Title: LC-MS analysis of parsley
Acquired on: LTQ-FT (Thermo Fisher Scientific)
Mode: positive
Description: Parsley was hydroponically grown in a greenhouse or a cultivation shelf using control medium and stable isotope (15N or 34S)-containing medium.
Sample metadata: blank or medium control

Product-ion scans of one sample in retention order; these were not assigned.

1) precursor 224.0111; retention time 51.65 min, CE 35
(153.0398, 52)
(182.9602, 999)
(200.8057, 49)
(207.1491, 181)
(208.0472, 53)

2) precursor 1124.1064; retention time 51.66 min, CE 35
(765.8854, 161)
(769.4938, 396)
(879.1339, 144)
(890.9955, 343)
(892.1249, 425)
(972.5702, 264)
(992.0914, 710)
(1106.0048, 999)

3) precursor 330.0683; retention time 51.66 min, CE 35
(171.1896, 188)
(201.1969, 140)
(251.1098, 188)
(251.9087, 123)
(259.9412, 130)
(273.9596, 125)
(289.0394, 999)
(294.3484, 205)
(311.0915, 898)
(312.2145, 724)

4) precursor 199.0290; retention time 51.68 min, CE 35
(69.0527, 92)
(80.9811, 131)
(83.0468, 190)
(92.9616, 91)
(95.0202, 101)
(96.9545, 181)
(107.0968, 95)
(111.1074, 103)
(121.1283, 130)
(157.9764, 999)

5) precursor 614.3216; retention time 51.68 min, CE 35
(317.1229, 290)
(540.6111, 321)
(567.9833, 999)
(568.6835, 707)
(573.2343, 644)
(587.9239, 268)
(592.9450, 391)
(595.2856, 436)
(595.9824, 344)
(596.6309, 939)

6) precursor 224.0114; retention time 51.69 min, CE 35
(182.8797, 999)
(200.9299, 42)
(207.0902, 264)
(208.0397, 97)

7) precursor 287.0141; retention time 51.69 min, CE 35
(155.8577, 58)
(174.9599, 93)
(223.0433, 53)
(225.0447, 171)
(227.1469, 98)
(241.1460, 63)
(244.1581, 58)
(246.0101, 999)
(255.2455, 122)
(269.2485, 490)

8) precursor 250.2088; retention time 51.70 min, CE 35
(117.0180, 101)
(135.9618, 138)
(173.1570, 257)
(174.0544, 749)
(207.0981, 105)
(208.9992, 999)
(210.8793, 97)
(227.0125, 205)
(232.0850, 503)
(237.9780, 92)

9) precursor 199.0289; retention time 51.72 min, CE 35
(68.9171, 130)
(80.9783, 161)
(82.9351, 260)
(92.9138, 129)
(94.9705, 133)
(96.9642, 284)
(106.9921, 162)
(111.0095, 111)
(121.0782, 145)
(157.8551, 999)

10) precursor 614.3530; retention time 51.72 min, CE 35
(524.3450, 359)
(562.5521, 390)
(567.3237, 976)
(573.2498, 276)
(573.9466, 308)
(579.7502, 260)
(590.1533, 739)
(595.6472, 806)
(596.5467, 947)
(599.6147, 999)

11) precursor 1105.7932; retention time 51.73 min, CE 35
(1045.7627, 262)
(1083.6091, 999)
(1087.5850, 273)
(1097.6936, 855)
(1099.9321, 578)

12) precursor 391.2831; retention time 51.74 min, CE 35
(149.0304, 999)
(150.0633, 641)
(167.0814, 187)
(167.9320, 130)
(278.6897, 129)
(280.0009, 304)
(350.8860, 125)
(368.4369, 111)
(374.0583, 431)
(375.1035, 157)

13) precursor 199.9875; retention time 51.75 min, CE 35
(158.8802, 999)

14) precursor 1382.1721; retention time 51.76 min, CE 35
(1313.1473, 198)
(1364.3092, 999)

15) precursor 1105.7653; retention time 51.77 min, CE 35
(668.9408, 999)
(1061.3453, 576)
(1088.3315, 782)

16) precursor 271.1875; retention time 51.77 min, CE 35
(147.0094, 130)
(171.0776, 50)
(225.0014, 49)
(230.0013, 77)
(243.0574, 50)
(253.2007, 999)

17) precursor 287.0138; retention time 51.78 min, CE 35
(146.9013, 52)
(188.7716, 57)
(205.0430, 66)
(225.0873, 69)
(227.0665, 47)
(241.2164, 45)
(245.9361, 999)
(259.2232, 56)
(268.2608, 425)
(269.1673, 310)

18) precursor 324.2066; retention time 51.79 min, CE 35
(268.1710, 999)

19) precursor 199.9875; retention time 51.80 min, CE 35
(158.8428, 999)

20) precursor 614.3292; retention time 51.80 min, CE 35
(225.9405, 119)
(303.1321, 159)
(564.1320, 224)
(567.4982, 128)
(568.1514, 183)
(572.9049, 527)
(576.3110, 277)
(586.8990, 236)
(589.8619, 118)
(596.1458, 999)

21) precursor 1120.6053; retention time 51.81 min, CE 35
(367.0568, 206)
(776.5634, 999)
(878.4331, 886)
(890.0895, 637)
(918.9987, 933)
(990.3252, 739)
(1036.8407, 436)

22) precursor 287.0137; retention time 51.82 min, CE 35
(174.9773, 78)
(187.0470, 41)
(197.1534, 64)
(224.9571, 44)
(245.9574, 999)
(255.2252, 65)
(269.1951, 289)

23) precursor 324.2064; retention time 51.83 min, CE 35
(268.1565, 999)

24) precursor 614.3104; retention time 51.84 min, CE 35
(479.5146, 331)
(497.4434, 376)
(518.1679, 347)
(571.0899, 330)
(586.0389, 434)
(590.5338, 622)
(593.1287, 295)
(595.7473, 678)
(596.9965, 999)
(605.2858, 537)

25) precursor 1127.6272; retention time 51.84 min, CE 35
(1070.1957, 456)
(1081.4991, 999)
(1083.4384, 469)
(1110.5455, 997)

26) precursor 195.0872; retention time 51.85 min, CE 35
(89.0026, 118)
(132.9719, 165)
(138.0342, 999)
(154.0098, 47)
(176.9786, 107)

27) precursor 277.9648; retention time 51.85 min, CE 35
(133.1097, 60)
(205.1509, 70)
(221.9752, 57)
(231.0316, 133)
(235.1674, 999)
(236.2390, 438)
(236.9512, 606)
(259.2100, 371)
(260.0946, 195)
(261.2241, 118)

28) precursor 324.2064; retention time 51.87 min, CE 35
(268.1832, 999)

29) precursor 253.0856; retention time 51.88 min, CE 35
(134.9462, 139)
(150.9662, 733)
(175.0985, 270)
(176.8832, 106)
(195.1528, 257)
(207.2064, 153)
(217.0130, 432)
(225.2581, 252)
(235.0157, 999)
(238.8812, 169)

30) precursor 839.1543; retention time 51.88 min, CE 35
(304.1103, 145)
(698.0162, 319)
(700.9422, 279)
(738.8589, 132)
(756.8499, 113)
(784.8267, 269)
(819.5449, 361)
(820.6903, 999)
(821.6494, 103)
(831.7634, 177)

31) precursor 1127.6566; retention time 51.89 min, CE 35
(1081.8192, 230)
(1084.5229, 999)

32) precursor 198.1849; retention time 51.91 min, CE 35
(69.0002, 493)
(81.0332, 413)
(83.0634, 836)
(94.9834, 511)
(97.0367, 999)
(100.0567, 349)
(106.9749, 585)
(114.1051, 339)
(121.0470, 438)
(157.0083, 379)

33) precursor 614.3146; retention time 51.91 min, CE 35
(478.9951, 464)
(480.0947, 540)
(567.9991, 727)
(568.8753, 766)
(578.4407, 999)
(579.7368, 790)
(584.8469, 737)
(586.6048, 532)
(595.7369, 853)
(596.6332, 489)

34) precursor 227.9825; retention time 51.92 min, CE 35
(186.9608, 999)

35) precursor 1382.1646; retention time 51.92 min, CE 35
(1294.2190, 999)

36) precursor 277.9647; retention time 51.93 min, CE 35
(219.1565, 72)
(220.8614, 92)
(230.9201, 330)
(232.0693, 91)
(235.2288, 874)
(236.2692, 157)
(236.9989, 999)
(254.9186, 98)
(259.1495, 193)
(260.0226, 308)

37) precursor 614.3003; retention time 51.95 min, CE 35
(479.9621, 241)
(489.9768, 230)
(546.0301, 208)
(555.5112, 368)
(566.8478, 331)
(568.1829, 761)
(595.9644, 999)
(597.2900, 685)
(601.4203, 319)
(606.8417, 240)

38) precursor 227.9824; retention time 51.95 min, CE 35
(186.8874, 999)
(210.0614, 51)

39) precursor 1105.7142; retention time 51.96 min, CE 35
(735.5356, 165)
(969.5876, 407)
(1021.8120, 633)
(1069.6504, 472)
(1087.4705, 646)
(1097.8840, 999)

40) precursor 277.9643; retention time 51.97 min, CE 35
(177.0989, 84)
(217.2422, 210)
(219.1371, 147)
(231.1081, 357)
(233.0415, 131)
(235.1467, 902)
(236.2809, 379)
(237.0193, 897)
(259.0981, 303)
(260.1721, 999)

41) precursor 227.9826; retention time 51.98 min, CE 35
(186.9671, 999)

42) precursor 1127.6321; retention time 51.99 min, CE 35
(911.4808, 314)
(992.0934, 101)
(1020.6167, 391)
(1083.4745, 353)
(1107.7140, 81)
(1108.9590, 101)
(1109.6443, 999)
(1113.1615, 231)

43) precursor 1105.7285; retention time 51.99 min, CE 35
(922.8319, 272)
(1061.4861, 467)
(1088.1423, 999)

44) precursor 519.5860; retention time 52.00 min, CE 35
(281.1248, 269)
(303.1075, 237)
(375.9812, 646)
(379.2645, 222)
(405.6684, 261)
(423.3466, 174)
(473.2307, 832)
(498.4136, 834)
(501.0864, 999)
(502.2402, 228)

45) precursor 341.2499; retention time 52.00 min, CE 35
(121.0266, 52)
(183.1074, 40)
(247.1450, 57)
(299.7221, 105)
(305.1196, 50)
(312.1878, 49)
(323.3066, 999)

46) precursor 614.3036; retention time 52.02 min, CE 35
(508.9025, 321)
(567.7355, 352)
(581.0408, 511)
(585.8048, 503)
(586.7398, 385)
(590.3590, 287)
(595.9882, 894)
(596.8482, 999)
(597.7044, 350)
(604.8351, 523)

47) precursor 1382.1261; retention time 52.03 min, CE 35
(1292.8212, 999)
(1323.3741, 746)
(1336.8788, 493)

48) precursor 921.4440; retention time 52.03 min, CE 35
(566.2625, 447)
(678.3074, 291)
(774.1352, 184)
(788.4128, 172)
(790.3149, 830)
(877.2350, 159)
(879.8115, 220)
(884.6588, 428)
(893.7689, 241)
(903.2165, 999)

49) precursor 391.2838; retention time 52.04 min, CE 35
(148.9723, 999)
(150.0932, 315)
(278.9681, 112)
(279.9610, 190)
(316.1769, 100)
(345.8454, 133)
(351.1794, 93)
(356.3557, 117)
(374.1482, 286)
(375.1894, 260)

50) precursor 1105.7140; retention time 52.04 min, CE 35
(1008.1813, 351)
(1017.7212, 855)
(1019.3190, 407)
(1087.8093, 999)
(1088.5117, 435)

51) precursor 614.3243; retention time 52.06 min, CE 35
(330.3431, 194)
(461.2416, 336)
(553.9025, 221)
(569.9827, 262)
(573.0873, 183)
(577.7824, 527)
(588.8077, 279)
(595.6603, 999)
(596.4901, 299)
(600.1709, 321)

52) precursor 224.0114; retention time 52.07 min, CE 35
(153.0773, 44)
(182.9798, 999)
(200.7779, 103)
(206.1781, 53)
(207.1930, 162)
(208.0665, 89)

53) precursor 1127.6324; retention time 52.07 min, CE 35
(401.2716, 999)
(896.1799, 615)
(995.6772, 137)
(1098.7347, 220)
(1109.3159, 200)

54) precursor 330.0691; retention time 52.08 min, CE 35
(188.1017, 139)
(257.2867, 111)
(270.2627, 224)
(284.8967, 104)
(287.9806, 137)
(289.0303, 999)
(309.1042, 115)
(311.3152, 726)
(313.2915, 115)
(327.2213, 114)

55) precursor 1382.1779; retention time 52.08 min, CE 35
(1322.0494, 752)
(1341.9279, 999)

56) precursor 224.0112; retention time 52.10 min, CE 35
(153.0928, 125)
(182.9181, 999)
(200.9277, 49)
(207.1696, 221)
(208.1351, 85)

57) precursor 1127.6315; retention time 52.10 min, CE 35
(438.4700, 406)
(520.7828, 999)
(994.4777, 690)
(1097.6475, 338)

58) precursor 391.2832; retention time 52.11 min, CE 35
(148.9433, 999)
(150.0172, 895)
(167.1609, 213)
(260.9160, 79)
(349.3979, 82)
(351.1612, 467)
(356.2586, 101)
(362.1163, 116)
(374.2729, 579)
(375.0985, 96)

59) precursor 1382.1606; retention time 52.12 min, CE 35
(1355.4785, 999)

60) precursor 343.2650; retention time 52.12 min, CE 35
(296.7921, 41)
(314.3896, 255)
(315.3484, 61)
(325.3086, 999)

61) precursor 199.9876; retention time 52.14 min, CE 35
(158.8432, 999)

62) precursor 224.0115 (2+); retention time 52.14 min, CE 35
(153.0541, 85)
(182.8793, 999)
(206.0177, 41)
(207.0640, 169)
(208.0186, 91)

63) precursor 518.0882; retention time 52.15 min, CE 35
(238.9494, 232)
(456.3322, 166)
(471.2529, 145)
(472.1611, 136)
(473.3574, 174)
(477.1641, 286)
(489.1558, 315)
(499.7436, 999)
(500.4542, 383)
(508.7991, 391)

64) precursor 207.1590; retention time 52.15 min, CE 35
(89.0071, 167)
(133.0366, 568)
(145.0291, 274)
(147.0152, 42)
(151.0064, 999)
(160.9832, 42)
(165.9205, 132)
(189.0332, 93)

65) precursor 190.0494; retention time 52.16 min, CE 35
(145.0247, 93)
(146.0443, 46)
(149.0441, 999)
(168.9769, 43)
(169.7926, 52)
(172.0139, 430)
(173.1663, 62)

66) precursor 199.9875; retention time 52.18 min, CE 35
(158.8339, 999)

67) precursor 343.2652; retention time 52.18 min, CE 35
(307.1483, 40)
(325.3237, 999)

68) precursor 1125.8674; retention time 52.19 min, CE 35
(1125.1709, 999)
(1126.3431, 608)

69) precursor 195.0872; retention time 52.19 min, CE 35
(89.0103, 80)
(133.0762, 80)
(134.9857, 55)
(138.1033, 999)
(151.0605, 45)
(153.9318, 106)
(177.0545, 163)

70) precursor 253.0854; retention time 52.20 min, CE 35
(151.0679, 555)
(174.9622, 214)
(176.9892, 182)
(195.0408, 255)
(197.1359, 200)
(211.9828, 418)
(225.1252, 478)
(232.1381, 240)
(235.2915, 999)
(238.2281, 218)

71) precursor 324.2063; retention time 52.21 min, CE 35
(268.1682, 999)

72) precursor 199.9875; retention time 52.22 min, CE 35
(158.9095, 999)

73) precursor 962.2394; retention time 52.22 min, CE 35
(648.9071, 176)
(835.5396, 337)
(895.2853, 810)
(907.6984, 838)
(918.1321, 133)
(924.0118, 555)
(925.7375, 999)
(932.7567, 404)
(943.1942, 618)
(943.9175, 509)

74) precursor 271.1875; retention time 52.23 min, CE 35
(146.9544, 81)
(192.8907, 58)
(201.1609, 45)
(211.1921, 41)
(229.2697, 93)
(230.0293, 111)
(253.1224, 999)
(261.7188, 64)

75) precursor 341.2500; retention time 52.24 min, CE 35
(146.9382, 45)
(247.3030, 74)
(295.1686, 47)
(323.2586, 999)

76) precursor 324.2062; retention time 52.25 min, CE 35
(268.1696, 999)

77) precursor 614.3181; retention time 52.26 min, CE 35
(509.6608, 399)
(562.9134, 447)
(568.1329, 801)
(572.9765, 999)
(578.1849, 685)
(596.0641, 501)
(597.0186, 435)
(602.2438, 547)
(605.5860, 368)
(610.2283, 358)

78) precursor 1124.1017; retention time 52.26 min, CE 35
(891.4216, 613)
(892.3152, 194)
(971.9321, 877)
(991.9653, 99)
(1078.1873, 860)
(1080.9298, 877)
(1087.2909, 606)
(1106.5211, 999)

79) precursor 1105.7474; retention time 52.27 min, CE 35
(996.2537, 999)
(1090.8942, 415)

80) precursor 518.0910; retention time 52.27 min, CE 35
(340.1451, 408)
(459.3895, 833)
(461.7982, 412)
(471.9910, 734)
(474.9847, 999)
(480.0716, 624)
(498.2627, 786)
(499.6069, 821)
(500.3209, 985)
(501.1329, 387)

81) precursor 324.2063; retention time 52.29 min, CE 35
(268.1670, 999)

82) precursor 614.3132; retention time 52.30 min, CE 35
(279.1425, 178)
(319.1914, 281)
(466.3605, 290)
(503.5547, 296)
(539.8205, 291)
(568.1088, 539)
(572.4210, 179)
(595.7418, 501)
(596.8314, 508)
(608.8463, 999)

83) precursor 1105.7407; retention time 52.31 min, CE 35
(1008.2847, 999)
(1077.3066, 679)
(1079.9059, 604)

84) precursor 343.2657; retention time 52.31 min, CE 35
(301.9791, 72)
(325.3314, 999)

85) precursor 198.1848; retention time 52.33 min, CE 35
(68.9121, 350)
(80.9794, 468)
(82.9392, 782)
(93.0589, 455)
(95.0085, 337)
(97.0806, 999)
(99.9692, 312)
(107.0602, 465)
(114.0115, 313)
(121.0779, 583)

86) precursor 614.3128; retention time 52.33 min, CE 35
(257.1459, 543)
(359.3716, 415)
(475.0910, 456)
(479.2515, 440)
(500.9881, 303)
(555.6517, 283)
(571.0816, 999)
(578.2708, 626)
(595.9646, 744)
(597.2015, 554)

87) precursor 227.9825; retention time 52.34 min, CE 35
(186.8874, 999)
(210.0624, 42)

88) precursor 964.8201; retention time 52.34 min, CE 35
(859.8782, 360)
(911.0542, 336)
(934.6425, 309)
(936.7006, 999)
(946.2236, 569)
(947.3734, 978)

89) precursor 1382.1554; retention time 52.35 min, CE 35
(1312.7021, 791)
(1346.0975, 983)
(1354.4713, 999)
(1363.5916, 276)

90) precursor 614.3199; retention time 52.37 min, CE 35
(529.9666, 129)
(555.8954, 194)
(565.4539, 208)
(567.9979, 202)
(569.6099, 114)
(575.5910, 176)
(578.1948, 529)
(582.7352, 191)
(605.0272, 999)
(608.2510, 203)

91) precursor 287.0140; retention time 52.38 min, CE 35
(175.0587, 62)
(183.1301, 42)
(225.0501, 68)
(241.0445, 61)
(245.9724, 999)
(254.9225, 141)
(268.2556, 327)
(269.2530, 415)

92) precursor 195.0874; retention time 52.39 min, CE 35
(89.0246, 154)
(133.0650, 274)
(138.0972, 999)
(151.0374, 66)
(153.0299, 43)
(153.9067, 103)
(163.0410, 46)
(177.0544, 197)

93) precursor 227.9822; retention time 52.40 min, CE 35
(186.9669, 999)

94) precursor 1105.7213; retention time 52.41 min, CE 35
(700.2711, 356)
(1048.1697, 399)
(1079.2604, 654)
(1087.4531, 999)
(1088.7252, 206)
(1097.3215, 246)

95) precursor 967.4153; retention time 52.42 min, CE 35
(281.0065, 510)
(746.9852, 458)
(906.4556, 273)
(921.9599, 442)
(930.1688, 458)
(948.8494, 259)
(950.6533, 999)

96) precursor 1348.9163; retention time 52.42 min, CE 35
(1330.9521, 999)

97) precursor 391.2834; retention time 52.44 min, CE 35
(149.0766, 666)
(149.9671, 266)
(167.0204, 359)
(168.1337, 185)
(265.2907, 168)
(278.7172, 199)
(350.7831, 236)
(366.9533, 133)
(369.2370, 224)
(374.1897, 999)

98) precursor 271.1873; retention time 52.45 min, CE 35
(109.0079, 49)
(146.9879, 123)
(171.0720, 68)
(211.1752, 92)
(225.1967, 60)
(229.0467, 157)
(229.9943, 85)
(235.1331, 54)
(239.1373, 87)
(253.1757, 999)

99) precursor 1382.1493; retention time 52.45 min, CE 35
(1349.1866, 999)

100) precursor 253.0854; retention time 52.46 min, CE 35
(150.9636, 512)
(175.0722, 166)
(177.0420, 73)
(195.1029, 235)
(197.2068, 254)
(211.2604, 207)
(212.1077, 108)
(217.1427, 193)
(235.0435, 999)
(237.0931, 64)
